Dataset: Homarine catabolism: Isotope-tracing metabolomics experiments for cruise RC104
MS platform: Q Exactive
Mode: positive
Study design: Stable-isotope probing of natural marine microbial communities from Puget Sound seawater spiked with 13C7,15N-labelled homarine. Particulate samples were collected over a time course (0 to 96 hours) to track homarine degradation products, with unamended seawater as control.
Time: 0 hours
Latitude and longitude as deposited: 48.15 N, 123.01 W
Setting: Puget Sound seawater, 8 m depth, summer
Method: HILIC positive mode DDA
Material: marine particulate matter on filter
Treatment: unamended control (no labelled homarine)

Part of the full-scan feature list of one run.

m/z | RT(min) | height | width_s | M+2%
97.0845 | 12.63 | 7.6e3 | 38 | -
142.0036 | 12.63 | 7.4e3 | 41 | -
101.0254 | 12.65 | 3.1e4 | 137 | -
178.1225 | 12.65 | 1.2e4 | 56 | -
123.0150 | 12.65 | 1.1e4 | 33 | -
98.0716 | 12.65 | 8.5e3 | 31 | -
409.9837 | 12.65 | 8.4e3 | 7 | -
186.0358 | 12.67 | 1.2e4 | 125 | -
145.9853 | 12.67 | 8.6e3 | 28 | -
76.0763 | 12.67 | 7.7e3 | 18 | -
195.0878 | 12.67 | 6.4e3 | 7 | -
101.0266 | 12.70 | 2.0e4 | 4 | -
142.0478 | 12.70 | 1.4e4 | 10 | -
99.9877 | 12.70 | 1.2e4 | 146 | -
128.9535 | 12.70 | 9.5e3 | 26 | -
88.0398 | 12.70 | 9.1e3 | 25 | -
663.8601 | 12.70 | 7.3e3 | 28 | -
98.9845 | 12.72 | 2.6e4 | 35 | -
197.0406 | 12.72 | 1.4e4 | 22 | -
223.0560 | 12.72 | 1.1e4 | 13 | -
236.1125 | 12.72 | 9.8e3 | 19 | -
83.0561 | 12.72 | 8.7e3 | 19 | -
115.0948 | 12.72 | 7.7e3 | 104 | -
360.1495 | 12.74 | 3.5e4 | 28 | -
684.2545 | 12.74 | 9.0e3 | 29 | -
158.1538 | 12.74 | 8.7e3 | 23 | -
123.0552 | 12.74 | 7.9e3 | 48 | -
352.2590 | 12.77 | 1.1e4 | 186 | -
74.0328 | 12.77 | 8.8e3 | 17 | -
354.9772 | 12.77 | 8.6e3 | 14 | -
186.1850 | 12.77 | 8.3e3 | 32 | -
74.0929 | 12.77 | 8.3e3 | 39 | -
210.0582 | 12.77 | 7.5e3 | 17 | -
165.0508 | 12.77 | 6.4e3 | 15 | -
142.0479 | 12.79 | 1.7e4 | 14 | -
201.0343 | 12.79 | 1.1e4 | 18 | -
280.9985 | 12.79 | 8.7e3 | 39 | -
290.2685 | 12.79 | 8.0e3 | 27 | -
111.5411 | 12.79 | 6.9e3 | 8 | -
232.9834 | 12.82 | 2.8e4 | 76 | -
224.0364 | 12.82 | 1.7e4 | 143 | -
269.9737 | 12.82 | 8.2e3 | 31 | -
141.0219 | 12.82 | 8.2e3 | 14 | -
353.9806 | 12.82 | 8.2e3 | 11 | -
88.1125 | 12.82 | 8.0e3 | 13 | -
142.1225 | 12.82 | 7.8e3 | 45 | -
642.8868 | 12.82 | 6.9e3 | 16 | -
243.2064 | 12.82 | 6.5e3 | 10 | -
173.0209 | 12.84 | 2.6e4 | 24 | -
352.9797 | 12.84 | 1.5e4 | 122 | -
168.0501 | 12.84 | 1.2e4 | 33 | -
325.0426 | 12.84 | 1.1e4 | 24 | -
524.8961 | 12.84 | 9.1e3 | 142 | -
525.8926 | 12.84 | 8.7e3 | 18 | -
324.2165 | 12.84 | 7.6e3 | 26 | -
139.9877 | 12.84 | 7.5e3 | 8 | -
72.0853 | 12.84 | 7.3e3 | 22 | -
164.0533 | 12.86 | 1.9e4 | 34 | -
140.0105 | 12.86 | 1.0e4 | 23 | -
375.1158 | 12.86 | 7.6e3 | 8 | -
222.0571 | 12.86 | 6.8e3 | 20 | -
324.9676 | 12.86 | 6.5e3 | 16 | -
95.0495 | 12.89 | 3.5e4 | 11 | -
139.0074 | 12.89 | 1.0e4 | 33 | -
145.9342 | 12.89 | 9.4e3 | 118 | -
147.0076 | 12.89 | 7.8e3 | 43 | -
73.0784 | 12.89 | 7.2e3 | 38 | -
426.9477 | 12.91 | 9.3e3 | 18 | -
434.1863 | 12.93 | 3.5e4 | 17 | -
160.0123 | 12.93 | 1.4e4 | 13 | -
382.9578 | 12.93 | 7.2e3 | 31 | -
170.0116 | 12.95 | 2.4e4 | 20 | -
277.1390 | 12.95 | 2.0e4 | 17 | -
498.9497 | 12.95 | 1.1e4 | 26 | -
315.0035 | 12.95 | 1.0e4 | 50 | -
462.2176 | 12.95 | 9.1e3 | 6 | -
181.9940 | 12.95 | 7.2e3 | 7 | -
190.9562 | 12.98 | 2.0e4 | 119 | -
346.9495 | 12.98 | 1.8e4 | 58 | -
214.1078 | 12.98 | 1.6e4 | 20 | -
99.0407 | 12.98 | 1.3e4 | 63 | -
452.9268 | 12.98 | 9.0e3 | 14 | -
130.1338 | 12.98 | 8.1e3 | 26 | -
96.0448 | 12.98 | 7.9e3 | 33 | -
153.0504 | 12.98 | 7.6e3 | 49 | -
129.1022 | 12.98 | 7.4e3 | 6 | -
279.1587 | 13.00 | 1.1e4 | 77 | -
470.9376 | 13.00 | 7.3e3 | 23 | -
283.9536 | 13.02 | 8.5e3 | 37 | -
280.9985 | 13.02 | 7.8e3 | 14 | -
168.0252 | 13.02 | 7.3e3 | 33 | -
164.0802 | 13.05 | 2.0e4 | 39 | -
139.0281 | 13.05 | 1.3e4 | 42 | -
440.1160 | 13.05 | 9.3e3 | 12 | -
134.0963 | 13.05 | 6.7e3 | 26 | -
517.8906 | 13.07 | 1.4e4 | 65 | -
558.9170 | 13.07 | 1.2e4 | 24 | -
240.9853 | 13.07 | 9.2e3 | 9 | -
232.0926 | 13.07 | 8.1e3 | 16 | -
307.9559 | 13.10 | 1.6e4 | 54 | -
237.0007 | 13.10 | 1.6e4 | 38 | -
74.0329 | 13.10 | 8.6e3 | 32 | -
165.0302 | 13.10 | 7.8e3 | 80 | -
436.3417 | 13.10 | 7.6e3 | 14 | -
91.5428 | 13.10 | 7.1e3 | 14 | -
181.1625 | 13.10 | 7.0e3 | 26 | -
176.0253 | 13.10 | 6.5e3 | 11 | -
181.0475 | 13.12 | 2.4e4 | 34 | -
415.9810 | 13.12 | 9.1e3 | 38 | -
544.9373 | 13.12 | 8.8e3 | 93 | -
90.0554 | 13.12 | 8.6e3 | 19 | -
123.3940 | 13.15 | 1.4e4 | 9 | -
141.0220 | 13.15 | 8.4e3 | 49 | -
76.0762 | 13.15 | 6.8e3 | 13 | -
145.9853 | 13.15 | 6.6e3 | 9 | -
97.9855 | 13.15 | 6.3e3 | 7 | -
241.0223 | 13.15 | 6.3e3 | 17 | -
123.0658 | 13.17 | 9.7e3 | 18 | -
164.6118 | 13.17 | 8.4e3 | 21 | -
468.9048 | 13.17 | 7.2e3 | 26 | -
203.9555 | 13.17 | 6.9e3 | 16 | -
190.0496 | 13.17 | 6.3e3 | 10 | -
412.9470 | 13.19 | 1.8e4 | 119 | -
335.0733 | 13.19 | 1.7e4 | 16 | -
106.0528 | 13.19 | 1.5e4 | 41 | -
254.9653 | 13.19 | 1.0e4 | 108 | -
329.9789 | 13.19 | 7.6e3 | 13 | -
187.1262 | 13.19 | 7.6e3 | 48 | -
268.9769 | 13.19 | 7.2e3 | 47 | -
525.8927 | 13.19 | 7.1e3 | 20 | -
141.1133 | 13.19 | 6.7e3 | 24 | -
88.1125 | 13.19 | 6.3e3 | 42 | -
115.0602 | 13.22 | 1.5e4 | 41 | -
261.1429 | 13.22 | 1.0e4 | 80 | -
308.1157 | 13.22 | 9.6e3 | 11 | -
409.9837 | 13.22 | 9.3e3 | 47 | -
649.8808 | 13.22 | 8.7e3 | 66 | -
163.5243 | 13.22 | 8.6e3 | 24 | -
61.0484 | 13.22 | 8.5e3 | 23 | -
170.0268 | 13.22 | 8.4e3 | 18 | -
192.9538 | 13.22 | 6.9e3 | 24 | -
241.9985 | 13.22 | 6.7e3 | 31 | -
309.9535 | 13.22 | 6.6e3 | 10 | -
501.9131 | 13.24 | 1.8e4 | 114 | -
142.0478 | 13.24 | 1.3e4 | 10 | -
418.9513 | 13.24 | 1.2e4 | 10 | -
136.9707 | 13.24 | 7.1e3 | 40 | -
345.9153 | 13.24 | 6.7e3 | 18 | -
142.0263 | 13.26 | 1.3e4 | 27 | -
98.9887 | 13.26 | 7.2e3 | 44 | -
208.1694 | 13.26 | 6.4e3 | 46 | -
182.0277 | 13.26 | 6.4e3 | 11 | -
453.9736 | 13.29 | 1.5e4 | 79 | -
374.9616 | 13.29 | 1.1e4 | 34 | -
224.9871 | 13.29 | 7.6e3 | 76 | -
480.9389 | 13.29 | 7.2e3 | 13 | -
192.1745 | 13.29 | 6.4e3 | 12 | -
83.0159 | 13.31 | 3.5e4 | 7 | -
496.9169 | 13.31 | 2.2e4 | 117 | -
186.1851 | 13.31 | 9.7e3 | 45 | -
114.1045 | 13.31 | 9.1e3 | 72 | -
354.9773 | 13.31 | 6.7e3 | 21 | -
324.0587 | 13.31 | 6.3e3 | 20 | -
91.0295 | 13.34 | 3.1e4 | 23 | -
267.9761 | 13.34 | 2.3e4 | 128 | -
128.1182 | 13.34 | 6.7e3 | 62 | -
101.0349 | 13.34 | 6.4e3 | 54 | -
242.9954 | 13.36 | 7.7e3 | 58 | -
143.0663 | 13.36 | 6.3e3 | 10 | -
308.9900 | 13.38 | 8.7e3 | 48 | -
180.9974 | 13.38 | 7.8e3 | 31 | -
394.0063 | 13.38 | 7.5e3 | 18 | -
104.0372 | 13.38 | 7.4e3 | 14 | -
140.0167 | 13.38 | 6.8e3 | 37 | -
196.9751 | 13.38 | 6.7e3 | 22 | -
115.9642 | 13.38 | 6.3e3 | 13 | -
345.9414 | 13.41 | 1.4e4 | 37 | -
142.0478 | 13.41 | 1.2e4 | 10 | -
225.9839 | 13.41 | 9.4e3 | 76 | -
165.0507 | 13.41 | 7.5e3 | 21 | -
182.0338 | 13.43 | 1.5e4 | 14 | -
123.0655 | 13.43 | 1.1e4 | 118 | -
106.0378 | 13.43 | 1.1e4 | 17 | -
642.8868 | 13.43 | 9.8e3 | 42 | -
158.1538 | 13.43 | 7.3e3 | 46 | -
164.9812 | 13.43 | 7.3e3 | 15 | -
130.1339 | 13.43 | 7.0e3 | 11 | -
420.9487 | 13.43 | 6.4e3 | 14 | -
158.0963 | 13.43 | 6.4e3 | 28 | -
454.9600 | 13.45 | 8.1e3 | 29 | -
226.0239 | 13.45 | 7.9e3 | 45 | -
76.0763 | 13.47 | 2.3e4 | 5 | -
117.1136 | 13.47 | 2.0e4 | 8 | -
215.0889 | 13.47 | 1.8e4 | 119 | -
99.0920 | 13.47 | 8.8e3 | 15 | -
240.9854 | 13.47 | 8.0e3 | 25 | -
97.0845 | 13.47 | 7.3e3 | 38 | -
175.1228 | 13.50 | 8.4e3 | 64 | -
117.1024 | 13.50 | 8.1e3 | 30 | -
181.9941 | 13.50 | 7.5e3 | 8 | -
101.0794 | 13.50 | 7.4e3 | 25 | -
542.9396 | 13.52 | 1.5e4 | 126 | -
390.9391 | 13.52 | 1.4e4 | 78 | -
212.9381 | 13.52 | 1.2e4 | 76 | -
222.9523 | 13.52 | 7.8e3 | 18 | -
324.9675 | 13.52 | 7.6e3 | 25 | -
243.2064 | 13.52 | 6.5e3 | 31 | -
160.0226 | 13.55 | 8.5e3 | 21 | -
279.0009 | 13.57 | 1.6e4 | 66 | -
112.0507 | 13.57 | 1.3e4 | 29 | -
168.0252 | 13.57 | 1.0e4 | 18 | -
199.1884 | 13.57 | 9.2e3 | 13 | -
104.0306 | 13.57 | 8.2e3 | 20 | -
112.0997 | 13.57 | 7.1e3 | 7 | -
142.1225 | 13.57 | 7.0e3 | 14 | -
334.0892 | 13.59 | 1.8e4 | 77 | -
98.9950 | 13.61 | 3.4e4 | 147 | -
525.8927 | 13.61 | 8.9e3 | 39 | -
522.2023 | 13.61 | 8.8e3 | 24 | -
280.9986 | 13.61 | 6.5e3 | 20 | -
233.9802 | 13.64 | 3.0e4 | 126 | -
368.9573 | 13.64 | 1.2e4 | 125 | -
294.9784 | 13.64 | 1.0e4 | 93 | -
261.9458 | 13.64 | 9.6e3 | 114 | -
132.9658 | 13.64 | 8.6e3 | 21 | -
99.9709 | 13.64 | 7.5e3 | 24 | -
245.9685 | 13.64 | 6.5e3 | 8 | -
232.9835 | 13.66 | 2.6e4 | 39 | -
223.9864 | 13.66 | 2.5e4 | 125 | -
145.9342 | 13.66 | 1.0e4 | 74 | -
359.1381 | 13.66 | 8.8e3 | 25 | -
183.0781 | 13.66 | 8.8e3 | 73 | -
89.0601 | 13.66 | 6.9e3 | 32 | -
315.9983 | 13.69 | 9.4e3 | 46 | -
243.0162 | 13.69 | 8.9e3 | 122 | -
300.9652 | 13.69 | 8.0e3 | 11 | -
669.8649 | 13.69 | 7.8e3 | 20 | -
219.9891 | 13.71 | 1.5e4 | 115 | -
647.8828 | 13.71 | 1.1e4 | 69 | -
374.9617 | 13.71 | 9.2e3 | 30 | -
330.9748 | 13.71 | 9.1e3 | 16 | -
73.0784 | 13.71 | 7.1e3 | 14 | -
275.0906 | 13.71 | 6.9e3 | 32 | -
295.9775 | 13.71 | 6.6e3 | 20 | -
212.9857 | 13.73 | 3.1e4 | 136 | -
187.1439 | 13.73 | 1.1e4 | 26 | -
301.9515 | 13.73 | 9.6e3 | 65 | -
164.6118 | 13.73 | 9.0e3 | 32 | -
117.0660 | 13.73 | 8.1e3 | 45 | -
134.0963 | 13.73 | 7.7e3 | 15 | -
221.9865 | 13.73 | 7.7e3 | 11 | -
236.9530 | 13.76 | 1.1e4 | 42 | -
188.9232 | 13.76 | 8.0e3 | 59 | -
169.0469 | 13.76 | 7.8e3 | 24 | -
452.9269 | 13.76 | 7.5e3 | 11 | -
362.9270 | 13.76 | 7.0e3 | 30 | -
140.0166 | 13.76 | 6.9e3 | 16 | -
182.0338 | 13.78 | 1.9e4 | 28 | -
254.9985 | 13.78 | 1.5e4 | 96 | -
303.9586 | 13.78 | 1.0e4 | 60 | -
101.0280 | 13.78 | 8.5e3 | 24 | -
255.9621 | 13.80 | 1.1e4 | 31 | -
153.0505 | 13.80 | 1.0e4 | 46 | -
253.9520 | 13.80 | 8.7e3 | 52 | -
358.2007 | 13.80 | 8.6e3 | 42 | -
165.0507 | 13.80 | 8.6e3 | 41 | -
127.0172 | 13.80 | 7.7e3 | 11 | -
260.1505 | 13.83 | 2.2e4 | 158 | -
123.3942 | 13.83 | 1.3e4 | 21 | -
286.9851 | 13.83 | 8.6e3 | 49 | -
324.9676 | 13.83 | 6.7e3 | 27 | -
198.0116 | 13.85 | 1.6e4 | 24 | -
344.9549 | 13.85 | 9.9e3 | 97 | -
186.9607 | 13.85 | 9.3e3 | 136 | -
283.9537 | 13.85 | 8.1e3 | 23 | -
436.3415 | 13.85 | 7.7e3 | 17 | -
239.9846 | 13.87 | 2.8e4 | 125 | -
179.9966 | 13.87 | 2.0e4 | 125 | -
215.0889 | 13.87 | 1.8e4 | 25 | -
409.9837 | 13.87 | 9.7e3 | 34 | -
77.0392 | 13.87 | 8.7e3 | 113 | -
209.0518 | 13.87 | 8.2e3 | 64 | -
226.1798 | 13.87 | 8.0e3 | 17 | -
309.9535 | 13.87 | 7.1e3 | 40 | -
396.9696 | 13.90 | 3.4e4 | 125 | -
115.0601 | 13.90 | 1.2e4 | 13 | -
384.4024 | 13.90 | 8.6e3 | 110 | -
329.9638 | 13.90 | 8.4e3 | 31 | -
163.5243 | 13.90 | 8.0e3 | 20 | -
187.1262 | 13.90 | 7.8e3 | 20 | -
147.0076 | 13.90 | 7.6e3 | 42 | -
315.0032 | 13.90 | 7.3e3 | 27 | -
642.8866 | 13.90 | 7.3e3 | 29 | -
426.9478 | 13.90 | 7.2e3 | 28 | -
229.9496 | 13.92 | 1.5e4 | 30 | -
220.9193 | 13.92 | 1.4e4 | 66 | -
273.2532 | 13.92 | 1.1e4 | 56 | -
123.0152 | 13.92 | 1.1e4 | 83 | -
104.0372 | 13.92 | 8.4e3 | 52 | -
648.8840 | 13.92 | 7.1e3 | 24 | -
497.9178 | 13.95 | 1.2e4 | 45 | -
319.1144 | 13.95 | 1.0e4 | 35 | -
74.0329 | 13.95 | 8.2e3 | 23 | -
157.9792 | 13.97 | 2.8e4 | 126 | -
304.9365 | 13.97 | 1.5e4 | 59 | -
222.0238 | 13.97 | 1.3e4 | 48 | -
183.0322 | 13.97 | 1.2e4 | 34 | -
186.9439 | 13.97 | 1.1e4 | 70 | -
99.9709 | 13.97 | 8.3e3 | 32 | -
345.9154 | 13.97 | 8.3e3 | 34 | -
145.0275 | 13.97 | 7.2e3 | 6 | -
523.8950 | 13.99 | 1.5e4 | 89 | -
273.1263 | 13.99 | 1.1e4 | 18 | -
197.9718 | 13.99 | 9.0e3 | 75 | -
500.9475 | 13.99 | 8.9e3 | 33 | -
468.9045 | 13.99 | 7.1e3 | 11 | -
222.0571 | 14.02 | 1.3e4 | 35 | -
219.0472 | 14.02 | 8.3e3 | 30 | -
142.0036 | 14.02 | 8.1e3 | 25 | -
109.0763 | 14.02 | 7.4e3 | 41 | -
86.0969 | 14.04 | 1.6e4 | 130 | -
104.9081 | 14.04 | 8.8e3 | 58 | -
101.0794 | 14.04 | 8.7e3 | 15 | -
103.0869 | 14.04 | 8.5e3 | 53 | -
154.0048 | 14.04 | 7.6e3 | 45 | -
253.9520 | 14.04 | 7.1e3 | 21 | -
199.1692 | 14.04 | 6.2e3 | 44 | -
247.9602 | 14.06 | 2.4e4 | 93 | -
141.0138 | 14.06 | 2.1e4 | 202 | -
543.9408 | 14.06 | 1.1e4 | 70 | -
201.0011 | 14.06 | 1.1e4 | 172 | -
206.9338 | 14.06 | 1.0e4 | 63 | -
167.0126 | 14.06 | 9.0e3 | 18 | -
300.9652 | 14.06 | 8.9e3 | 8 | -
74.5311 | 14.06 | 8.8e3 | 15 | -
244.9342 | 14.06 | 6.7e3 | 14 | -
142.0480 | 14.09 | 1.6e4 | 47 | -
168.0252 | 14.09 | 7.5e3 | 20 | -
128.9535 | 14.11 | 9.5e3 | 78 | -
117.1023 | 14.11 | 8.5e3 | 14 | -
242.9955 | 14.11 | 8.5e3 | 41 | -
394.0062 | 14.11 | 8.2e3 | 38 | -
330.9749 | 14.11 | 8.0e3 | 25 | -
364.0647 | 14.11 | 7.5e3 | 11 | -
253.9610 | 14.11 | 6.7e3 | 15 | -
544.9379 | 14.11 | 6.5e3 | 13 | -
120.9724 | 14.13 | 3.5e4 | 122 | -
167.0430 | 14.13 | 1.2e4 | 59 | -
415.9810 | 14.13 | 1.1e4 | 39 | -
184.0372 | 14.13 | 1.0e4 | 59 | -
140.0167 | 14.13 | 7.4e3 | 18 | -
181.1625 | 14.13 | 7.3e3 | 27 | -
129.1022 | 14.13 | 6.8e3 | 15 | -
123.0073 | 14.16 | 2.6e4 | 192 | -
154.9476 | 14.16 | 1.9e4 | 70 | -
502.9141 | 14.16 | 9.3e3 | 92 | -
186.0163 | 14.16 | 8.7e3 | 21 | -
289.9580 | 14.16 | 7.7e3 | 13 | -
141.0219 | 14.16 | 7.3e3 | 15 | -
96.9576 | 14.18 | 2.5e4 | 121 | -
114.9555 | 14.18 | 1.3e4 | 99 | -
136.9708 | 14.18 | 1.2e4 | 73 | -
83.0177 | 14.18 | 9.1e3 | 28 | -
120.0326 | 14.18 | 7.6e3 | 18 | -
122.6880 | 14.20 | 1.4e4 | 26 | -
123.3942 | 14.20 | 1.2e4 | 29 | -
101.0349 | 14.20 | 9.0e3 | 27 | -
187.1262 | 14.20 | 9.0e3 | 21 | -
163.5244 | 14.20 | 7.9e3 | 24 | -
186.1851 | 14.20 | 7.8e3 | 13 | -
164.6118 | 14.20 | 7.3e3 | 24 | -
259.0078 | 14.20 | 7.0e3 | 8 | -
113.0711 | 14.20 | 6.5e3 | 23 | -
158.1539 | 14.20 | 6.4e3 | 22 | -
253.9645 | 14.22 | 3.0e4 | 115 | -
156.9825 | 14.22 | 2.7e4 | 121 | -
162.9289 | 14.22 | 1.0e4 | 38 | -
184.0751 | 14.22 | 8.3e3 | 13 | -
180.1089 | 14.22 | 7.9e3 | 14 | -
73.0784 | 14.22 | 7.8e3 | 24 | -
359.1381 | 14.22 | 6.7e3 | 22 | -
130.9328 | 14.25 | 2.3e4 | 78 | -
256.9754 | 14.25 | 9.3e3 | 119 | -
197.9718 | 14.25 | 7.5e3 | 8 | -
225.9839 | 14.25 | 7.0e3 | 18 | -
244.1905 | 14.25 | 6.3e3 | 15 | -
173.9922 | 14.27 | 2.9e4 | 125 | -
125.0196 | 14.30 | 3.2e4 | 176 | -
159.0614 | 14.30 | 8.3e3 | 10 | -
107.0606 | 14.30 | 6.7e3 | 15 | -
282.9692 | 14.32 | 3.0e4 | 6 | -
240.9563 | 14.32 | 2.0e4 | 13 | -
260.9874 | 14.32 | 1.1e4 | 17 | -
304.9771 | 14.32 | 1.1e4 | 7 | -
406.9162 | 14.32 | 8.7e3 | 13 | -
142.0037 | 14.32 | 7.7e3 | 11 | -
349.9677 | 14.34 | 1.5e4 | 32 | -
142.9384 | 14.34 | 1.5e4 | 12 | -
270.1479 | 14.37 | 3.0e4 | 7 | -
138.9687 | 14.37 | 9.9e3 | 44 | -
